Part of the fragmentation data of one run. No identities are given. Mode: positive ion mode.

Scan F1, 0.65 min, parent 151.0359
mz=86.992, intensity=999 / mz=105.003, intensity=722 / mz=128.019, intensity=627 / mz=110.009, intensity=553 / mz=82.013, intensity=297 / mz=100.024, intensity=211 / mz=123.013, intensity=196 / mz=146.031, intensity=182 / mz=87.994, intensity=141 / mz=118.034, intensity=113

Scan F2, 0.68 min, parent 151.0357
mz=86.992, intensity=999 / mz=128.019, intensity=712 / mz=105.003, intensity=678 / mz=110.008, intensity=548 / mz=146.030, intensity=273 / mz=100.024, intensity=259 / mz=82.013, intensity=244 / mz=96.987, intensity=205 / mz=123.014, intensity=145 / mz=118.036, intensity=128

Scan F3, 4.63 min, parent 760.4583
mz=463.256, intensity=999 / mz=280.166, intensity=324 / mz=199.107, intensity=320 / mz=464.257, intensity=311 / mz=181.097, intensity=305 / mz=298.177, intensity=263 / mz=185.129, intensity=210 / mz=265.155, intensity=201 / mz=86.097, intensity=178 / mz=201.124, intensity=163

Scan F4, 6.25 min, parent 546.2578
mz=184.074, intensity=999 / mz=546.256, intensity=465 / mz=167.981, intensity=196 / mz=185.991, intensity=154 / mz=485.204, intensity=124 / mz=503.216, intensity=89 / mz=185.078, intensity=63 / mz=124.937, intensity=62 / mz=125.000, intensity=60

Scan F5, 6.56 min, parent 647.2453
mz=647.248, intensity=999 / mz=184.076, intensity=58 / mz=270.986, intensity=52 / mz=513.304, intensity=50 / mz=345.030, intensity=15 / mz=185.075, intensity=11 / mz=395.215, intensity=11 / mz=271.991, intensity=10 / mz=313.275, intensity=10

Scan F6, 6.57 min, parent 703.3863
mz=703.390, intensity=999 / mz=647.248, intensity=901 / mz=184.074, intensity=557 / mz=648.246, intensity=258 / mz=541.329, intensity=83 / mz=649.246, intensity=67 / mz=701.354, intensity=52 / mz=185.075, intensity=51 / mz=514.300, intensity=45

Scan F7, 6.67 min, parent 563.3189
mz=563.320, intensity=999 / mz=561.301, intensity=113 / mz=361.274, intensity=24 / mz=339.251, intensity=19

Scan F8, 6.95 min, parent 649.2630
mz=649.264, intensity=999 / mz=184.074, intensity=49 / mz=515.320, intensity=44 / mz=270.985, intensity=35 / mz=345.024, intensity=19 / mz=647.246, intensity=11

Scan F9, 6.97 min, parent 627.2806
mz=401.268, intensity=999 / mz=402.270, intensity=301 / mz=624.036, intensity=169 / mz=230.993, intensity=60 / mz=627.280, intensity=54

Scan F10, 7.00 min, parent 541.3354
mz=541.335, intensity=999 / mz=184.073, intensity=122 / mz=200.953, intensity=68 / mz=104.108, intensity=21

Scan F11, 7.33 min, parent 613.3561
mz=613.355, intensity=999 / mz=497.310, intensity=359 / mz=313.274, intensity=107 / mz=498.314, intensity=93 / mz=145.050, intensity=86 / mz=357.115, intensity=79 / mz=499.303, intensity=56 / mz=610.338, intensity=49 / mz=314.280, intensity=45 / mz=239.235, intensity=39

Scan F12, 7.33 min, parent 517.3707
mz=517.370, intensity=999 / mz=515.319, intensity=144

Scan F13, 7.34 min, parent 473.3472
mz=473.346, intensity=999 / mz=200.951, intensity=59 / mz=128.955, intensity=37

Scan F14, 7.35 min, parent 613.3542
mz=613.356, intensity=999 / mz=497.310, intensity=228 / mz=498.312, intensity=131 / mz=357.119, intensity=77 / mz=610.342, intensity=60 / mz=216.922, intensity=56 / mz=128.954, intensity=56 / mz=239.240, intensity=55 / mz=313.271, intensity=51

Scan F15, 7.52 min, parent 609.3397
mz=609.342, intensity=999 / mz=200.952, intensity=327 / mz=184.074, intensity=135 / mz=226.953, intensity=64 / mz=311.253, intensity=47

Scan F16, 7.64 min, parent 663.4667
mz=663.466, intensity=999 / mz=184.074, intensity=237 / mz=539.289, intensity=90 / mz=313.274, intensity=86 / mz=239.238, intensity=69 / mz=200.954, intensity=62 / mz=622.021, intensity=59 / mz=347.197, intensity=54 / mz=601.247, intensity=54

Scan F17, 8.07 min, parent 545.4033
mz=545.403, intensity=999 / mz=184.075, intensity=49 / mz=184.886, intensity=45

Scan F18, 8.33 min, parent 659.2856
mz=659.290, intensity=999 / mz=184.890, intensity=43 / mz=453.249, intensity=35 / mz=475.228, intensity=29 / mz=200.952, intensity=24

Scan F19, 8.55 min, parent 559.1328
mz=559.131, intensity=999 / mz=184.889, intensity=105 / mz=226.878, intensity=43 / mz=128.954, intensity=41 / mz=244.845, intensity=39

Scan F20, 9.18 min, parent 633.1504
mz=633.151, intensity=999 / mz=284.816, intensity=71 / mz=145.049, intensity=40 / mz=184.891, intensity=39

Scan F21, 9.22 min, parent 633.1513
mz=633.151, intensity=999 / mz=184.890, intensity=59 / mz=284.815, intensity=47

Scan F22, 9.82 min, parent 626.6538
mz=623.032, intensity=999 / mz=624.037, intensity=770 / mz=190.903, intensity=396 / mz=541.015, intensity=175 / mz=625.030, intensity=82 / mz=559.019, intensity=74 / mz=393.980, intensity=57 / mz=413.987, intensity=53 / mz=539.998, intensity=51

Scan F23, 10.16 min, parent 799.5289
mz=799.534, intensity=999 / mz=495.292, intensity=163 / mz=545.309, intensity=81 / mz=190.904, intensity=54 / mz=496.291, intensity=49 / mz=184.072, intensity=38 / mz=546.307, intensity=31 / mz=797.522, intensity=31 / mz=237.225, intensity=19 / mz=284.814, intensity=17

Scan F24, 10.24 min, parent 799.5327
mz=799.533, intensity=999 / mz=497.309, intensity=161 / mz=543.295, intensity=42 / mz=498.314, intensity=38 / mz=544.299, intensity=20 / mz=313.275, intensity=19 / mz=190.903, intensity=17 / mz=184.074, intensity=13 / mz=499.314, intensity=10 / mz=239.237, intensity=9

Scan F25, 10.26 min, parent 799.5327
mz=799.533, intensity=999 / mz=497.310, intensity=171 / mz=543.292, intensity=71 / mz=498.313, intensity=45 / mz=313.275, intensity=18 / mz=544.299, intensity=16 / mz=190.901, intensity=15 / mz=239.238, intensity=12

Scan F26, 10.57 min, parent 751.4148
mz=709.382, intensity=999 / mz=749.519, intensity=597 / mz=711.381, intensity=481 / mz=710.384, intensity=329 / mz=712.381, intensity=197 / mz=190.902, intensity=144 / mz=495.296, intensity=130 / mz=80.947, intensity=73 / mz=347.095, intensity=61 / mz=713.387, intensity=56

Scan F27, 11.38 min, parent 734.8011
mz=226.952, intensity=999 / mz=158.964, intensity=278 / mz=362.928, intensity=101 / mz=90.977, intensity=78 / mz=294.939, intensity=69

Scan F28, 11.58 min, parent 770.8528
mz=226.952, intensity=999 / mz=362.928, intensity=232 / mz=158.965, intensity=178 / mz=430.915, intensity=100 / mz=227.954, intensity=59 / mz=294.943, intensity=57 / mz=90.977, intensity=56

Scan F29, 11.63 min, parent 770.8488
mz=226.952, intensity=999 / mz=362.927, intensity=285 / mz=158.964, intensity=182 / mz=430.914, intensity=106 / mz=294.937, intensity=44

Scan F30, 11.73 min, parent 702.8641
mz=226.952, intensity=999 / mz=158.964, intensity=239 / mz=362.926, intensity=104 / mz=294.939, intensity=60 / mz=90.976, intensity=55 / mz=430.916, intensity=51 / mz=227.956, intensity=47

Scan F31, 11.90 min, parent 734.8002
mz=226.952, intensity=999 / mz=158.964, intensity=323 / mz=362.928, intensity=138 / mz=430.914, intensity=77 / mz=90.976, intensity=47

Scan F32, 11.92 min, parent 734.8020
mz=226.953, intensity=999 / mz=158.964, intensity=283 / mz=362.926, intensity=151 / mz=90.976, intensity=106 / mz=430.914, intensity=71

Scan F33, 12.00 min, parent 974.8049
mz=226.952, intensity=999 / mz=430.913, intensity=648 / mz=362.927, intensity=530 / mz=498.902, intensity=202 / mz=566.888, intensity=149 / mz=294.940, intensity=112 / mz=634.876, intensity=102 / mz=158.965, intensity=89 / mz=702.862, intensity=75 / mz=227.954, intensity=57

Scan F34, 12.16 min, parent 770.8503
mz=226.952, intensity=999 / mz=362.928, intensity=219 / mz=158.964, intensity=162 / mz=430.914, intensity=121 / mz=294.940, intensity=66 / mz=90.976, intensity=47

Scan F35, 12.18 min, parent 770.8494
mz=226.952, intensity=999 / mz=362.926, intensity=247 / mz=158.964, intensity=181 / mz=430.913, intensity=160 / mz=294.940, intensity=66

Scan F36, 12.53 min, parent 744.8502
mz=200.952, intensity=999 / mz=336.929, intensity=326 / mz=226.954, intensity=155 / mz=404.915, intensity=135 / mz=158.964, intensity=91 / mz=472.903, intensity=52

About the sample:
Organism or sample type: Kyphosus vaigiensis
MS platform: maXis
Preparation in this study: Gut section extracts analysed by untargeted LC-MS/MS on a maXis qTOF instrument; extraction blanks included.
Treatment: Gracilaria diet
Setting: farmed
Material: stomach
Data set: Kyphosid gut samples from Kona monodiet trials Feb 2020
